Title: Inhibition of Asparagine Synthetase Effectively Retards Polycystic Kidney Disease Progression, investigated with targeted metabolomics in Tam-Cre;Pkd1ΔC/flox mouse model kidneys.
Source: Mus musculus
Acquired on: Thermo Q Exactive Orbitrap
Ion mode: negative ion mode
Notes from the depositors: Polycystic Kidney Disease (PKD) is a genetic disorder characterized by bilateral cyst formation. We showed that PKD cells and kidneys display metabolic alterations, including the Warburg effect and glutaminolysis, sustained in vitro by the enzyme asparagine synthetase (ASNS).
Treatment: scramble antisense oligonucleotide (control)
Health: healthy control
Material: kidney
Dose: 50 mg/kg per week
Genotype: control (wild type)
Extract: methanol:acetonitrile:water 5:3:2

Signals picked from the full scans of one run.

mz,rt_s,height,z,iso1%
83.025,73,1.0e6,-,-
116.929,73,1.5e6,-,-
145.963,76,2.0e6,-,-
116.929,78,1.4e6,-,-
83.025,80,1.0e6,-,-
188.986,80,1.0e6,1,7
83.025,81,9.3e5,-,-
145.963,82,2.0e6,-,-
116.929,83,1.5e6,-,-
116.929,86,1.5e6,-,-
83.025,86,9.8e5,-,-
116.929,93,1.4e6,-,-
172.991,95,2.4e6,1,7
116.929,97,1.3e6,-,-
83.025,98,8.6e5,-,-
116.929,100,1.3e6,-,-
83.025,104,1.0e6,-,-
404.193,105,2.7e6,1,19
199.997,105,1.1e6,-,-
172.098,106,1.1e7,1,9
203.083,106,5.7e6,1,12
317.124,106,9.7e5,1,13
212.002,106,2.3e7,1,9
215.002,106,1.4e6,-,-
242.140,106,1.2e6,1,14
235.974,106,7.5e5,-,-
447.093,106,2.3e6,1,22
204.067,106,4.4e6,1,12
153.019,106,8.9e5,-,-
216.124,107,3.1e6,-,-
417.119,107,1.4e6,1,22
116.929,107,1.8e6,-,-
186.114,107,8.2e5,-,-
268.155,107,7.5e5,-,-
187.007,107,1.7e6,1,12
333.007,107,1.0e7,1,16
185.075,107,1.7e6,2,12
303.145,107,1.2e6,1,14
363.018,107,1.1e6,-,-
335.023,107,8.7e5,-,-
192.083,108,1.4e6,2,18
342.088,108,1.1e6,1,10
356.103,108,1.0e6,1,14
221.082,108,1.0e6,1,13
199.090,108,7.7e5,2,17
321.044,108,1.4e7,1,16
349.002,108,1.1e7,1,17
351.018,108,2.1e6,1,15
337.039,108,1.3e6,1,16
377.070,108,1.5e6,1,17
514.284,108,3.5e6,1,28
241.072,108,1.4e6,2,29
415.197,108,1.2e6,1,23
248.080,109,7.7e6,2,28
171.103,109,1.0e6,1,9
497.167,109,9.4e5,1,28
249.078,109,7.5e5,2,26
255.088,109,9.5e5,2,29
141.017,109,8.9e5,-,-
569.333,110,3.0e6,1,31
502.838,110,2.2e6,1,11
488.822,110,1.7e6,1,8
371.207,110,7.5e5,-,-
116.929,110,4.3e6,-,-
365.034,110,1.7e6,1,18
228.161,110,1.2e6,1,13
525.665,110,1.1e6,2,49
513.665,110,8.9e5,2,46
299.044,111,1.9e6,1,5
385.223,111,1.3e6,1,21
315.181,111,1.0e6,1,19
239.078,112,2.3e7,1,7
299.099,112,9.0e6,1,7
285.083,112,8.8e6,1,6
240.077,112,2.2e6,-,-
275.054,112,2.1e6,1,6
339.003,112,1.6e6,-,-
300.098,112,8.3e5,1,21
443.141,112,7.4e5,1,19
145.963,113,2.3e6,-,-
141.017,113,1.0e6,1,6
116.929,113,5.6e6,-,-
243.160,114,9.7e5,1,12
242.176,114,1.0e7,1,15
578.346,114,4.4e6,1,30
564.331,114,2.7e6,1,29
517.269,115,8.1e5,1,28
277.184,115,2.5e7,1,14
619.289,115,3.2e6,1,32
643.289,115,8.8e5,1,36
544.268,115,8.8e5,1,24
265.148,116,4.1e7,1,13
297.153,116,2.1e7,1,17
207.106,116,2.2e6,1,10
582.378,116,9.4e5,1,28
291.200,117,2.5e7,1,16
221.121,117,1.3e7,1,10
417.228,117,1.9e6,1,30
555.273,117,1.0e6,1,32
571.289,117,9.0e5,1,27
311.169,117,4.6e7,1,19
279.164,117,8.0e5,1,18
309.174,117,5.9e6,1,16
151.040,117,1.3e6,-,-
462.299,117,8.8e5,1,28
446.258,118,8.9e5,1,26
271.061,118,8.1e5,1,17
305.216,118,1.1e7,1,17
222.121,118,8.4e5,-,-
601.323,118,7.6e5,1,35
353.200,118,4.0e6,1,15
325.184,118,4.7e7,1,19
221.121,119,1.2e7,-,-
293.179,119,9.5e6,1,15
397.227,119,2.2e6,1,21
421.227,119,1.6e6,1,22
441.253,119,9.9e5,1,21
554.346,120,7.0e6,1,30
319.231,120,3.2e6,1,19
540.331,120,3.1e6,1,29
213.150,120,1.2e6,1,15
339.200,120,2.4e7,1,20
599.320,120,5.9e6,1,30
461.249,120,2.0e6,2,47
337.206,120,2.3e6,1,17
524.299,121,1.6e6,1,25
116.929,121,4.2e6,-,-
381.232,121,1.9e6,1,15
473.283,121,1.7e6,1,30
293.176,121,1.5e6,1,19
462.257,121,1.2e6,2,46
802.560,121,1.2e6,1,50
844.607,121,1.6e6,1,55
321.211,121,9.5e5,1,18
343.213,121,9.3e5,1,19
816.576,122,2.2e6,1,51
402.232,122,1.0e6,1,25
425.258,122,1.0e6,1,20
764.524,122,9.1e5,1,44
830.592,122,7.9e5,1,55
428.248,122,8.4e5,1,25
366.222,123,8.9e5,-,-
405.228,123,7.8e5,1,26
580.362,123,1.6e6,1,32
401.302,123,8.2e5,1,25
810.529,124,3.9e6,-,-
179.071,124,1.6e6,1,11
554.346,125,3.9e7,1,28
540.331,125,1.2e7,1,29
143.108,125,2.6e6,1,11
480.310,125,8.5e5,1,28
239.060,125,8.9e6,1,7
223.028,125,2.7e6,1,6
445.187,126,2.4e6,1,28
240.059,126,1.4e6,1,7
431.171,126,1.0e6,1,23
582.378,126,9.6e6,1,29
568.362,126,3.1e6,1,31
145.963,126,2.4e6,-,-
465.304,127,5.9e6,1,30
191.108,127,1.3e6,1,12
239.129,127,1.1e6,1,14
243.197,128,8.1e5,1,13
227.165,128,8.3e5,1,14
116.929,128,5.4e6,-,-
776.499,129,2.1e6,1,41
157.123,130,2.1e7,1,9
487.419,130,3.5e6,1,31
580.362,130,2.0e6,1,35
211.134,130,1.5e6,1,15
463.328,130,1.3e6,1,33
255.197,130,1.3e6,1,16
566.346,130,7.6e5,1,32
365.164,130,3.2e6,1,11
815.487,130,1.1e6,1,46
865.502,131,2.3e7,1,53
145.963,131,2.6e6,-,-
277.181,131,1.2e6,-,-
235.134,131,2.0e6,1,12
411.170,131,1.6e6,1,16
778.515,131,1.5e6,1,39
306.197,131,8.2e5,-,-
841.502,131,6.0e6,1,54
791.487,131,8.0e5,1,45
116.929,132,8.9e6,-,-
117.929,132,7.9e5,-,-
195.139,132,1.1e6,1,11
480.310,132,1.1e6,1,23
375.294,132,3.3e7,1,20
390.312,132,2.0e7,1,11
365.218,132,1.9e7,1,14
351.203,132,1.2e7,1,12
305.197,132,1.2e7,1,12
533.406,132,4.6e6,1,35
519.391,132,2.7e6,1,35
425.185,132,2.2e6,1,18
449.294,132,1.1e6,-,-
428.874,132,8.0e5,-,-
90.834,133,7.6e5,-,-
817.502,133,2.7e7,1,49
257.176,133,3.1e6,1,13
145.963,133,2.5e6,-,-
134.895,133,2.3e6,-,-
767.487,133,1.4e6,1,48
90.834,133,1.4e6,-,-
377.290,133,9.8e5,1,25
96.392,133,8.4e5,-,-
867.518,134,1.8e7,1,55
313.079,134,3.2e6,-,-
171.139,134,2.2e6,-,-
346.260,134,2.0e6,1,21
136.892,134,8.1e5,-,-
793.502,134,2.1e7,1,49
843.518,134,9.8e6,1,56
233.155,134,8.8e5,1,18
158.939,134,1.5e6,-,-
118.927,134,1.1e6,-,-
171.139,135,1.7e7,1,10
501.435,135,4.6e6,1,33
477.344,135,1.9e6,1,29
743.487,135,2.2e6,1,39
453.271,135,1.5e6,-,-
134.895,135,1.4e6,-,-
389.309,136,8.4e7,-,-
116.929,136,5.9e7,-,-
869.534,136,8.5e6,1,57
524.278,136,2.6e6,1,28
391.306,136,2.6e6,1,26
811.533,136,1.9e6,1,29
271.228,136,1.3e6,-,-
468.290,136,8.6e5,1,18
746.512,136,7.9e5,-,-
85.501,136,1.0e6,-,-
126.965,136,8.0e5,-,-
769.502,137,2.9e7,1,48
91.170,137,8.8e5,-,-
117.929,137,7.7e6,-,-
845.534,137,5.0e6,1,53
114.934,137,3.9e6,-,-
819.518,137,5.5e7,1,50
91.058,137,2.8e6,-,-
366.221,137,1.6e6,-,-
269.212,137,9.1e5,1,19
886.608,138,2.6e6,1,61
132.868,138,8.0e5,-,-
860.593,138,1.9e6,1,49
118.927,138,1.8e6,-,-
221.155,138,1.1e6,1,12
881.519,139,1.5e7,1,51
467.287,139,3.5e6,-,-
341.174,139,3.4e6,1,11
907.534,139,9.8e5,1,62
429.214,139,9.2e5,-,-
118.927,139,2.1e6,-,-
185.155,140,1.3e6,1,20
871.550,140,1.7e6,1,56
795.518,140,1.2e7,1,48
233.155,140,1.9e6,1,15
235.170,140,1.7e6,1,16
515.450,140,8.6e5,1,42
297.244,140,9.2e5,1,22
500.278,141,2.3e6,-,-
366.222,141,1.4e6,-,-
165.041,141,1.4e6,-,-
273.186,141,1.2e6,1,17
145.963,142,2.2e6,-,-
524.278,142,9.3e5,1,25
116.929,143,7.8e7,-,-
857.518,143,1.7e7,1,47
117.929,143,9.1e6,-,-
114.934,143,4.1e6,-,-
118.927,143,2.4e6,-,-
83.025,143,8.4e5,-,-
116.929,143,7.9e7,-,-
888.624,143,2.7e6,1,53
145.963,143,2.6e6,-,-
821.534,144,9.8e6,1,48
883.534,144,7.5e6,1,51
237.186,144,9.9e5,1,18
205.160,144,1.0e7,1,14
250.145,144,9.5e6,1,16
83.025,144,9.4e5,-,-
745.503,145,1.6e6,-,-
771.518,145,1.7e7,1,45
366.221,145,9.5e5,-,-
500.234,145,3.4e6,1,27
199.170,146,9.3e6,1,13
117.929,146,8.3e6,-,-
529.466,146,4.6e6,1,34
505.375,146,1.3e6,1,28
299.259,146,1.2e6,1,20
297.244,147,1.0e6,1,18
134.895,147,2.5e6,-,-
145.963,147,2.5e6,-,-
447.064,147,7.6e5,1,32
797.534,148,1.3e6,1,46
366.222,148,9.4e5,-,-
116.929,148,7.2e7,1,0
117.929,148,8.6e6,-,-
145.963,148,2.5e6,-,-
225.186,148,1.2e6,1,21
134.895,150,2.2e6,-,-
117.929,150,7.6e6,-,-
762.508,150,3.3e6,1,45
823.550,150,1.1e6,1,59
301.217,151,1.1e6,1,21
833.519,151,2.3e6,1,49
251.202,152,8.6e5,1,18
859.534,152,1.1e6,1,57
134.895,153,2.0e6,-,-
213.186,153,1.9e6,1,12
543.481,153,9.0e5,1,32
500.278,153,9.0e5,1,28
116.929,154,7.8e7,-,-
117.929,154,9.0e6,-,-
118.927,154,2.2e6,-,-
136.892,154,1.3e6,-,-
277.217,155,2.0e6,1,20
134.895,155,3.7e6,-,-
132.868,155,8.3e5,-,-
116.929,155,7.5e7,-,-
327.233,155,1.8e7,1,23
657.528,155,2.3e6,1,49
363.210,155,8.0e5,1,22
117.929,156,8.1e6,-,-
909.550,156,6.8e6,1,53
239.202,156,8.9e5,1,16
341.270,156,7.7e5,1,21
145.963,157,2.5e6,-,-
769.502,157,1.2e6,1,55
118.927,158,2.0e6,-,-
843.539,159,1.1e6,1,57
145.963,160,2.4e6,-,-
134.895,160,2.2e6,-,-
112.986,160,1.1e6,-,-
145.963,161,2.4e6,-,-
303.233,161,1.9e7,1,23
227.202,161,1.3e7,1,15
557.497,161,3.5e6,1,39
633.528,161,2.8e6,1,37
116.929,162,1.0e8,1,0
799.550,162,7.5e5,1,67
885.549,162,9.4e7,1,51
117.929,162,1.2e7,1,8
114.934,162,5.2e6,-,-
98.395,162,4.7e6,-,-
773.534,162,3.8e6,1,44
98.507,162,2.4e6,-,-
311.169,162,2.2e6,-,-
325.184,162,1.8e6,1,21
112.986,162,1.3e6,-,-
747.518,162,9.3e5,-,-
202.079,162,2.9e6,-,-
329.249,163,1.0e6,1,26
536.381,163,1.5e6,-,-
339.200,163,1.1e6,1,21
297.153,163,8.3e5,-,-
116.929,165,7.7e7,1,0
253.217,165,1.2e7,1,17
583.513,165,3.3e6,1,40
134.895,165,2.3e6,-,-
118.927,165,2.2e6,-,-
145.963,166,2.4e6,-,-
765.507,166,1.4e6,-,-
136.892,167,9.4e5,-,-
117.929,167,8.2e6,-,-
279.233,167,3.0e7,1,19
609.528,167,6.0e6,1,43
745.503,167,4.0e6,1,45
329.249,167,1.3e6,1,22
241.217,168,4.1e6,-,-
116.929,168,7.1e7,1,0
136.892,168,1.1e6,-,-
571.513,168,1.5e6,1,40
835.534,169,1.1e6,1,42
788.523,169,9.2e5,1,47
117.929,170,7.5e6,-,-
134.895,170,3.0e6,-,-
389.292,170,1.8e6,1,19
241.217,171,9.2e6,1,16
279.233,171,1.5e6,-,-
116.929,172,6.3e7,-,-
571.513,172,2.7e6,1,40
305.249,172,2.4e6,1,21
116.929,173,7.1e7,-,-
118.927,173,2.1e6,-,-
136.892,173,9.7e5,-,-
267.233,175,1.6e6,1,18
116.929,175,5.8e7,1,0
861.550,175,2.0e6,1,53
331.264,177,1.7e6,1,20
887.566,180,1.3e6,1,57
134.895,180,2.6e6,-,-
118.927,180,2.0e6,-,-
106.041,181,7.5e5,-,-
145.963,182,2.5e6,-,-
117.929,182,7.8e6,-,-
136.892,183,8.4e5,-,-
255.233,184,1.0e8,1,17
585.528,184,1.4e7,1,41
